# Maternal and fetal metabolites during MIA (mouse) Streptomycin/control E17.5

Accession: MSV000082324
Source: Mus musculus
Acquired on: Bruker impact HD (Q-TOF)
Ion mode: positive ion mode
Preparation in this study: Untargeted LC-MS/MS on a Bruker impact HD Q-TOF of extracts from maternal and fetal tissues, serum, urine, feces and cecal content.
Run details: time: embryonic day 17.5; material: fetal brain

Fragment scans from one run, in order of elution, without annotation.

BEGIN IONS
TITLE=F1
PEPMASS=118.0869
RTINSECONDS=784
92.390 120
118.087 999
END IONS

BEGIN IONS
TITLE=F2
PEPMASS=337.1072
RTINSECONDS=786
83.049 106
133.978 43
135.005 120
147.005 74
160.038 69
169.985 77
184.174 69
209.160 69
221.962 37
313.747 80
335.087 86
335.218 146
335.314 72
337.108 999
END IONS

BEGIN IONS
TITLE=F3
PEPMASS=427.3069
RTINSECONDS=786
90.979 71
107.964 55
114.992 53
115.970 55
122.938 50
135.003 64
141.014 57
162.997 60
176.999 76
207.010 57
211.953 94
249.259 82
287.084 64
290.030 73
299.070 55
366.191 62
367.024 62
380.894 60
383.980 55
409.764 55
425.189 80
427.301 999
END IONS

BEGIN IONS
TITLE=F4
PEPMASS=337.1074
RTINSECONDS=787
80.940 79
107.957 77
114.132 44
140.934 49
141.126 44
181.030 33
193.811 42
199.030 68
235.080 47
319.254 77
329.950 30
335.225 168
337.105 999
END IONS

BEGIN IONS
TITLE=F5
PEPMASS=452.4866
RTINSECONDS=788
109.020 27
131.126 16
144.917 16
168.054 16
170.053 29
181.128 17
182.967 21
189.050 20
200.203 71
228.216 16
228.238 25
257.270 28
284.301 38
284.928 25
301.153 19
354.282 17
354.380 18
383.991 21
447.517 15
450.155 18
450.429 16
452.483 999
END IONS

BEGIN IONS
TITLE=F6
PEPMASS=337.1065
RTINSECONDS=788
85.102 96
135.003 106
159.004 121
165.052 111
223.060 91
234.963 111
245.115 81
257.871 91
280.275 91
298.013 166
303.116 172
335.166 166
335.240 76
337.108 999
END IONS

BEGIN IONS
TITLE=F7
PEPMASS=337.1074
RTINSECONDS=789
135.008 87
160.038 84
162.904 58
170.967 71
201.009 58
256.977 122
270.981 48
270.993 74
295.025 42
335.168 42
335.221 161
337.108 999
END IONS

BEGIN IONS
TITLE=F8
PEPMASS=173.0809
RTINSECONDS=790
113.076 159
173.080 999
END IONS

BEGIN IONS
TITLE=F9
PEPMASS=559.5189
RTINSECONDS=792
140.069 8
203.259 7
222.972 10
249.181 9
252.968 7
283.177 8
332.159 8
342.789 9
346.846 8
383.215 8
384.409 8
473.267 7
490.986 11
511.990 7
515.318 29
536.862 9
537.929 7
539.314 8
541.008 9
556.376 13
557.385 12
559.516 999
END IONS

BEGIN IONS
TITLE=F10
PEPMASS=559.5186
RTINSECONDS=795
80.950 9
90.975 14
113.119 9
123.125 6
145.075 13
158.956 6
240.982 7
264.181 7
331.002 7
360.305 7
414.767 6
451.678 9
457.278 18
514.978 7
515.309 19
519.080 7
536.362 10
556.373 15
556.995 7
557.312 10
557.373 12
559.519 999
END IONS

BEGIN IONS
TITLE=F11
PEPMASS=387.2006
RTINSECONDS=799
80.947 83
157.109 53
202.901 56
220.863 62
256.265 71
260.949 47
299.147 62
341.189 234
341.898 65
370.979 77
385.118 74
385.155 115
385.258 736
387.199 999
END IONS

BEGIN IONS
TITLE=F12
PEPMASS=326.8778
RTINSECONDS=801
90.979 615
124.113 263
135.086 285
158.929 351
158.968 999
212.882 285
233.902 329
235.891 252
240.885 252
243.882 461
244.880 373
245.880 296
246.909 296
260.963 439
261.898 758
263.890 318
279.908 560
284.860 263
284.919 516
285.919 494
302.979 340
325.127 318
END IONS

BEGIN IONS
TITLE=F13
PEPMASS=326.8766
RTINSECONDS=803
90.977 999
116.972 124
157.049 118
158.965 618
173.007 134
187.102 188
209.190 258
212.877 129
216.928 193
228.898 231
233.893 129
235.899 134
237.053 166
243.888 124
251.907 204
253.905 188
257.021 140
261.895 338
278.260 134
279.908 644
280.920 177
284.919 279
END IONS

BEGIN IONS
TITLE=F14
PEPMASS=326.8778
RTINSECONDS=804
90.978 503
99.114 152
119.064 248
158.969 689
190.957 207
210.883 413
212.888 179
214.871 227
215.884 158
220.864 296
228.892 200
233.904 255
235.919 165
256.896 338
261.897 999
263.897 572
263.956 276
281.908 220
283.155 455
302.912 296
325.214 200
325.295 241
END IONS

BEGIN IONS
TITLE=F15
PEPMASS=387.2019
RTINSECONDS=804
90.978 45
98.065 89
105.067 70
132.991 50
218.966 45
240.231 61
266.255 54
279.224 45
281.143 79
288.987 52
299.144 107
317.090 66
318.991 68
326.747 61
341.192 45
348.992 52
363.960 61
375.167 43
385.204 118
385.259 288
385.296 220
387.199 999
END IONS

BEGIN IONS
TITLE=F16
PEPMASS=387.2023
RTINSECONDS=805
150.978 46
162.999 40
179.111 42
216.925 46
218.921 32
272.096 48
286.860 38
294.316 32
305.101 23
314.976 34
341.198 159
344.091 23
346.963 23
385.254 350
385.295 206
387.202 999
END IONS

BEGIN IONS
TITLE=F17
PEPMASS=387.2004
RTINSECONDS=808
80.940 49
82.945 143
110.024 71
184.895 55
185.119 58
213.010 47
220.863 55
261.138 55
283.165 88
341.207 165
342.193 71
366.135 52
367.013 47
367.292 60
384.980 69
385.126 58
385.263 680
385.305 110
387.199 999
END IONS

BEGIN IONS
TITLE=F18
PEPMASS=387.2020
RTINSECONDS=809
80.949 70
135.003 62
173.051 77
209.069 46
216.921 70
217.956 46
237.141 51
260.935 46
272.083 54
283.151 116
284.811 62
285.173 49
295.191 64
297.105 59
322.019 67
341.198 304
342.215 72
363.201 44
366.997 46
385.019 54
385.255 445
387.201 999
END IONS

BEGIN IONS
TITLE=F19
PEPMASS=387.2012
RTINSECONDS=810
82.944 95
90.990 65
135.124 44
147.064 55
184.894 68
190.899 25
216.924 135
219.112 32
222.185 36
242.936 57
290.266 32
293.107 38
296.908 36
299.139 34
302.994 40
339.357 30
341.193 180
344.224 28
384.304 61
385.256 391
385.300 116
387.199 999
END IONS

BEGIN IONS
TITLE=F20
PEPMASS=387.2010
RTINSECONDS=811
80.945 115
116.970 51
148.033 45
180.825 40
213.015 34
216.926 64
218.920 36
250.999 40
283.149 49
284.154 47
285.168 70
319.002 55
341.199 98
342.200 38
343.207 34
384.279 30
385.262 393
387.201 999
END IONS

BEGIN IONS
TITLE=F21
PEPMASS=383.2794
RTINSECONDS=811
80.947 59
85.097 51
90.977 66
125.094 56
137.057 74
148.934 74
207.107 43
216.925 49
245.029 64
265.111 49
266.049 43
277.227 87
300.926 59
316.097 54
323.193 69
338.342 54
355.200 89
364.288 59
380.190 51
380.397 49
381.265 97
383.278 999
END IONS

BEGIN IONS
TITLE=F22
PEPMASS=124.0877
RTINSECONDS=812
123.057 34
123.092 128
123.122 11
123.965 90
124.054 31
124.087 999
END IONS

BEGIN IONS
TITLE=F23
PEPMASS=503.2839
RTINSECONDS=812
119.083 28
162.999 36
165.033 39
190.899 32
216.929 42
241.105 36
264.854 26
312.827 31
333.834 28
337.944 31
338.838 43
376.984 26
399.235 42
412.255 30
461.049 28
500.176 34
500.531 52
501.176 34
501.240 38
501.333 94
501.384 32
503.280 999
END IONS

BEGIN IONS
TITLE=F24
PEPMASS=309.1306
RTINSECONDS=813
80.950 118
138.908 107
140.904 142
191.108 126
225.011 79
270.284 87
286.022 95
307.143 47
309.131 999
END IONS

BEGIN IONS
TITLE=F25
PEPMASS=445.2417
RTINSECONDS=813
80.945 72
107.048 74
107.968 57
156.062 53
170.997 60
201.043 72
213.030 67
220.145 57
225.052 57
274.977 60
341.191 86
354.175 60
358.968 65
399.167 81
399.238 265
426.093 50
443.159 53
443.199 153
443.269 53
443.297 136
443.339 158
445.242 999
END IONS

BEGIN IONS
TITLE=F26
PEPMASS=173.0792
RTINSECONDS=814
130.063 122
147.091 93
148.923 127
151.938 141
173.079 999
END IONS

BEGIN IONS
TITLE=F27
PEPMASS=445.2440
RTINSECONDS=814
146.086 39
174.995 48
183.023 41
209.057 45
216.058 45
216.919 100
218.918 45
263.085 67
306.894 41
341.181 50
342.206 54
369.232 45
371.242 71
378.304 48
390.711 63
399.232 112
442.990 45
443.225 45
443.329 106
443.359 78
443.439 56
445.243 999
END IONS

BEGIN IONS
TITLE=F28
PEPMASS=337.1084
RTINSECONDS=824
134.022 173
135.003 99
137.099 92
175.071 73
194.104 125
195.129 70
218.914 84
270.979 184
290.149 99
335.197 129
335.223 195
337.104 999
END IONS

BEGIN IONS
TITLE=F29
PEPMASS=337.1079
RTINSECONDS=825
80.950 207
105.120 54
135.004 239
137.180 51
167.082 70
174.997 73
179.091 70
180.096 89
188.113 86
257.109 54
268.959 80
279.275 77
335.220 160
337.107 999
END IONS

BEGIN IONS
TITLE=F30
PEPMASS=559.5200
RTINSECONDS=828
87.038 31
148.936 18
157.126 19
190.052 19
191.898 19
226.954 56
255.896 18
261.131 18
284.281 18
288.837 19
384.870 25
389.967 16
415.238 22
420.987 17
478.990 16
514.055 21
542.452 17
556.372 49
556.890 34
557.415 18
557.533 17
559.521 999
END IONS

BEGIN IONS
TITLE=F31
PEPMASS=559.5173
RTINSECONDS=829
87.042 22
133.088 14
134.999 15
158.119 12
226.967 13
229.142 13
231.944 15
353.886 12
411.276 15
431.204 12
439.161 12
458.282 13
464.535 13
515.287 23
516.976 12
521.080 18
531.671 15
556.368 24
556.888 28
557.378 22
558.017 17
559.521 999
END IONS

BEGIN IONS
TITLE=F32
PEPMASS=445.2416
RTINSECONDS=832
138.984 33
140.966 35
167.067 49
179.120 61
198.978 33
206.903 98
215.962 33
277.958 39
278.894 33
295.203 37
300.968 51
314.997 33
319.020 47
341.216 67
353.237 37
399.193 39
399.233 156
402.744 46
427.029 61
443.297 277
443.341 82
445.243 999
END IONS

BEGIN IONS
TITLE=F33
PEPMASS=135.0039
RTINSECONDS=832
133.958 48
133.980 208
134.020 128
135.002 999
135.059 60
135.094 100
END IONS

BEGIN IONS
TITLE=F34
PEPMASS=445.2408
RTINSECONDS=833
95.087 50
101.074 48
121.100 57
138.905 43
138.985 45
204.914 34
216.905 66
216.927 43
223.895 36
226.946 32
258.982 39
273.982 56
327.163 34
338.419 30
341.179 45
353.228 45
399.233 30
439.238 63
442.284 39
443.303 43
443.386 30
445.243 999
END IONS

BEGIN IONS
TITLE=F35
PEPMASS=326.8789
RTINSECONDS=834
90.976 507
135.007 128
158.965 999
187.228 89
190.966 113
217.939 133
234.900 98
238.748 103
238.887 89
254.243 157
256.886 98
257.964 148
260.949 89
261.903 207
279.907 162
282.032 93
286.991 192
302.919 143
303.291 153
309.214 93
325.257 93
325.332 89
END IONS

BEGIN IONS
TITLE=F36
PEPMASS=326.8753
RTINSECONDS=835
90.977 978
122.985 183
158.967 999
183.035 155
190.902 218
190.967 169
211.018 148
212.875 155
216.924 225
218.884 260
233.904 281
238.883 310
261.893 985
263.886 289
279.902 317
281.909 204
283.154 373
284.898 176
286.970 183
302.929 204
325.122 612
325.284 169
END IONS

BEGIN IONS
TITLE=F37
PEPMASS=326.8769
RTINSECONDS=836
82.945 174
90.974 492
102.131 232
132.989 159
134.982 224
156.923 152
158.968 999
171.059 217
186.876 203
190.972 181
191.902 181
210.889 138
228.894 413
233.893 282
239.885 174
251.904 145
256.891 195
261.896 775
262.910 232
263.885 290
265.937 145
325.332 166
END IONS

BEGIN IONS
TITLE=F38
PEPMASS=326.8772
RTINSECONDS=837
90.974 558
107.084 215
115.963 165
116.974 129
158.965 999
192.930 147
218.901 159
228.896 386
233.901 239
238.863 135
256.888 239
257.081 184
261.836 141
261.899 693
263.886 251
279.906 368
280.172 135
281.909 129
284.906 270
305.852 135
308.181 141
325.086 196
END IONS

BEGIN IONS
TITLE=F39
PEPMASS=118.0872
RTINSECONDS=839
116.973 136
117.960 49
117.981 189
118.066 73
118.087 999
END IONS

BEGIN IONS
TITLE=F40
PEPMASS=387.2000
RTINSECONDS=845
135.003 117
204.066 42
215.127 64
216.923 44
216.943 64
218.919 40
239.118 44
250.036 24
337.228 48
341.195 60
349.277 33
375.076 66
385.256 215
385.297 123
387.201 999
END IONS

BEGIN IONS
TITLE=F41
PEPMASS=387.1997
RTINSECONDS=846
101.070 44
143.129 44
146.914 47
153.013 47
176.085 34
216.921 118
216.965 51
217.048 37
222.850 37
225.107 40
254.991 49
255.142 37
256.966 39
318.999 42
339.268 57
341.193 35
345.016 56
384.718 44
385.147 37
385.256 402
385.296 174
387.199 999
END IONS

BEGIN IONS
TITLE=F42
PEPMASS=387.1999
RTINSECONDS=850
90.977 55
128.844 96
135.053 65
177.997 55
216.922 57
218.914 68
222.955 71
236.015 76
248.959 55
259.208 57
264.250 76
270.984 57
292.865 65
304.977 85
318.996 79
320.866 71
341.193 333
384.705 60
385.142 76
385.252 317
385.286 314
387.202 999
END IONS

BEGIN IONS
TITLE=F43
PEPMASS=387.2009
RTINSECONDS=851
80.946 85
81.030 49
82.947 74
135.001 99
162.997 91
184.889 53
190.905 49
192.028 49
216.923 222
218.923 76
219.987 53
252.891 46
297.240 36
327.101 40
329.013 44
341.201 127
352.000 46
360.830 44
366.990 51
385.184 46
385.258 821
387.201 999
END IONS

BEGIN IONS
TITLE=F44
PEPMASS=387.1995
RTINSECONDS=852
80.950 90
89.057 44
90.976 156
176.068 52
192.964 52
215.037 44
216.923 77
216.976 48
218.879 46
218.921 54
318.998 42
339.336 56
341.163 65
341.214 100
342.769 50
343.161 42
347.229 52
370.125 69
385.184 83
385.258 441
385.298 79
387.202 999
END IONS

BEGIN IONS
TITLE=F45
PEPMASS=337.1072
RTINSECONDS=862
84.085 131
125.982 84
135.008 87
151.116 106
179.095 81
226.217 56
252.970 68
254.991 84
270.974 59
290.244 47
294.101 84
295.001 53
296.346 68
318.212 50
335.215 118
335.261 146
337.110 999
END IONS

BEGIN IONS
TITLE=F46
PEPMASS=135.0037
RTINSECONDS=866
115.959 78
135.002 999
END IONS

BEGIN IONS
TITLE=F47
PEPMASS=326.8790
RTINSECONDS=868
90.958 127
90.978 999
96.096 93
120.983 97
135.010 97
158.932 160
158.965 716
159.969 119
190.906 67
200.947 82
208.915 71
217.891 86
226.105 78
243.945 71
256.898 78
279.913 227
281.905 145
281.928 75
284.911 183
284.957 119
286.268 75
288.949 157
END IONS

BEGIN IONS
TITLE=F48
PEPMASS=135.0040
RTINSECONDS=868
115.966 57
122.970 73
123.969 60
135.006 999
END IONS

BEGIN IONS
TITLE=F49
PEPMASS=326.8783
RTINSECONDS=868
80.949 184
90.902 237
90.978 999
145.002 138
158.961 460
170.080 250
185.107 158
188.953 138
192.876 263
209.042 171
233.869 145
235.896 171
251.911 138
256.898 243
260.955 158
279.901 210
281.884 230
283.151 171
283.339 270
284.861 158
284.904 145
286.906 394
END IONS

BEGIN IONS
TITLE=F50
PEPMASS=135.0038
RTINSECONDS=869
109.012 113
123.974 137
135.003 999
END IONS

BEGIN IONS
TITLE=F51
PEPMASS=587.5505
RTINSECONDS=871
111.071 7
134.981 8
158.970 7
186.121 7
200.121 7
284.922 7
288.119 7
308.843 7
315.086 7
420.023 7
420.990 7
436.048 8
458.055 7
508.788 7
518.834 8
546.975 8
556.304 8
564.036 7
581.369 6
583.866 7
585.936 7
587.550 999
END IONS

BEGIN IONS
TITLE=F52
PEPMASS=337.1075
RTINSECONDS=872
82.943 83
135.003 83
154.160 130
160.002 138
173.999 138
235.035 134
256.188 75
279.161 79
291.192 75
294.164 47
296.150 75
319.244 63
335.156 59
335.224 257
337.107 999
END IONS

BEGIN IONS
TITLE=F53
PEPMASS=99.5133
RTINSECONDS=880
78.997 137
83.994 69
88.006 634
97.011 999
97.108 196
98.006 312
END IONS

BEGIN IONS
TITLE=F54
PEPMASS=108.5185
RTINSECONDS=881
87.006 403
88.006 163
89.008 97
96.011 173
97.015 103
98.014 999
105.015 100
106.016 210
106.081 113
END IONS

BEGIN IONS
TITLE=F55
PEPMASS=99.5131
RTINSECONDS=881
74.937 45
77.939 58
78.001 51
79.000 32
80.002 46
87.006 43
88.006 522
92.950 40
96.008 34
97.010 999
98.008 270
END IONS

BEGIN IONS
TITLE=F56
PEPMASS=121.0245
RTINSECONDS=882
84.959 320
98.008 525
98.941 205
106.019 999
109.022 410
110.013 807
111.021 320
112.021 423
113.965 256
117.961 525
118.023 346
118.970 333
END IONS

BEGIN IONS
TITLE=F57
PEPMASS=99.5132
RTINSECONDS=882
74.938 39
78.000 43
83.998 32
87.006 409
87.890 39
88.005 193
88.026 30
88.082 32
96.009 298
97.011 999
98.008 172
END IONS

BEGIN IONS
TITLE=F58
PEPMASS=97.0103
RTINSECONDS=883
77.998 89
86.007 100
86.982 156
87.006 999
95.010 114
END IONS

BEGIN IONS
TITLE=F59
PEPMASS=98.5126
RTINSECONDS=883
75.905 49
79.002 54
82.998 59
87.005 748
88.004 125
88.027 34
89.003 71
89.951 44
90.946 92
92.950 45
93.039 39
96.009 999
97.011 508
END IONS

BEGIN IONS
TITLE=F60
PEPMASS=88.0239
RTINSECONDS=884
78.001 431
82.997 272
86.008 999
END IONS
